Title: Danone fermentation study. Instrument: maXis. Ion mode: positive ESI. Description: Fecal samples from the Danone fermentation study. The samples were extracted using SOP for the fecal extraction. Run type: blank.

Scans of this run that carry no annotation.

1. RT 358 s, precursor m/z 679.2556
{"m_z": [142.942, 164.926, 174.988, 176.017, 182.783, 264.995, 266.893, 276.127, 337.104, 338.108, 339.108, 365.046, 365.135, 366.139, 367.139, 406.246, 420.116, 435.065, 448.004, 514.584, 634.308, 640.251], "y": [2, 2, 2, 2, 2, 2, 2, 2, 37, 5, 3, 3, 100, 16, 3, 2, 3, 2, 2, 3, 2, 2]}

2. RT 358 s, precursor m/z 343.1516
{"m_z": [91.055, 95.047, 99.101, 105.034, 113.061, 142.949, 163.075, 164.027, 164.078, 165.081, 205.019, 241.078, 250.901, 283.033, 293.908, 296.296, 305.897, 309.047, 319.986, 323.266, 340.913, 341.206], "y": [2, 2, 2, 17, 2, 2, 100, 2, 16, 2, 2, 4, 2, 3, 2, 3, 2, 3, 3, 2, 1, 3]}

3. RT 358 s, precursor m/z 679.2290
{"m_z": [157.814, 164.952, 209.003, 275.066, 278.925, 316.002, 337.104, 338.106, 365.136, 365.676, 366.139, 367.155, 416.055, 437.083, 451.048, 466.961, 482.986, 508.083, 554.063, 604.948, 605.078, 626.464], "y": [2, 3, 2, 3, 3, 2, 45, 8, 100, 3, 33, 3, 4, 2, 2, 2, 3, 5, 2, 2, 2, 3]}

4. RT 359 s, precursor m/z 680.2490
{"m_z": [134.109, 261.169, 306.832, 335.251, 337.103, 338.109, 364.172, 365.075, 365.136, 366.141, 367.144, 379.190, 482.894, 490.099, 519.494, 576.296, 584.729, 586.843, 609.471, 625.214, 643.982, 647.510], "y": [3, 3, 2, 3, 59, 9, 2, 5, 100, 20, 9, 3, 2, 4, 3, 2, 2, 2, 2, 2, 2, 3]}

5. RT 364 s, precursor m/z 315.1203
{"m_z": [95.034, 95.084, 105.035, 106.034, 121.025, 139.110, 149.059, 150.063, 154.945, 203.126, 217.070, 270.928, 274.896, 281.116, 288.932, 302.040, 310.884], "y": [2, 1, 21, 1, 1, 1, 100, 16, 1, 1, 1, 1, 2, 1, 1, 1, 1]}

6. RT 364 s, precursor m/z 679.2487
{"m_z": [256.895, 266.265, 337.107, 338.117, 350.158, 362.047, 363.973, 365.047, 365.085, 365.135, 366.141, 367.153, 369.006, 392.162, 449.921, 469.073, 486.869, 491.778, 494.046, 504.910, 598.930, 663.663], "y": [4, 3, 61, 5, 3, 3, 6, 3, 6, 100, 31, 4, 3, 3, 3, 6, 3, 3, 3, 3, 3, 3]}

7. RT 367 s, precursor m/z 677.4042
{"m_z": [77.927, 142.945, 150.937, 154.942, 163.077, 164.928, 169.106, 183.064, 337.105, 338.107, 365.136, 366.144, 367.141, 450.149, 452.823, 466.025, 481.045, 530.488, 599.730, 631.409, 640.779, 677.406], "y": [4, 3, 2, 2, 2, 5, 2, 2, 58, 8, 100, 17, 6, 3, 2, 3, 2, 2, 2, 3, 2, 25]}

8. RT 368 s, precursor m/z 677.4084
{"m_z": [149.059, 243.099, 255.921, 262.912, 317.898, 337.104, 338.106, 354.200, 365.097, 365.137, 366.144, 367.145, 451.057, 452.964, 459.295, 576.875, 602.867, 631.342, 631.386, 634.056, 670.084, 677.408], "y": [3, 4, 7, 4, 6, 37, 10, 4, 6, 100, 19, 4, 6, 4, 4, 4, 4, 4, 10, 4, 6, 70]}

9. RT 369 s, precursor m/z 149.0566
{"m_z": [95.029, 95.048, 105.033, 121.033, 149.060], "y": [2, 2, 23, 5, 100]}

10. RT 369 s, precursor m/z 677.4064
{"m_z": [87.045, 142.945, 217.088, 261.111, 277.006, 302.893, 337.103, 338.113, 363.097, 365.087, 365.138, 366.142, 451.053, 474.274, 482.971, 579.017, 631.402, 631.968, 655.917, 658.910, 673.526, 677.407], "y": [3, 3, 3, 3, 3, 3, 50, 14, 4, 4, 100, 30, 4, 3, 4, 3, 10, 3, 3, 3, 3, 46]}

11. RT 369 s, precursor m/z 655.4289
{"m_z": [87.044, 203.124, 204.122, 251.003, 252.168, 272.856, 296.884, 324.860, 337.105, 338.109, 339.107, 467.025, 469.067, 514.111, 524.469, 577.984, 605.491, 606.066, 613.312, 615.812, 617.780, 623.145], "y": [16, 4, 4, 3, 5, 5, 4, 4, 100, 47, 8, 4, 3, 4, 5, 5, 5, 4, 6, 3, 4, 4]}

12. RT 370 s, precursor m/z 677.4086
{"m_z": [124.936, 163.079, 164.922, 179.077, 254.963, 315.927, 323.185, 336.171, 337.103, 338.109, 338.803, 365.134, 366.144, 367.145, 443.949, 455.822, 480.080, 545.101, 572.751, 577.071, 631.417, 677.403], "y": [3, 3, 4, 4, 3, 2, 3, 3, 52, 12, 2, 100, 21, 5, 4, 3, 3, 4, 4, 3, 6, 16]}
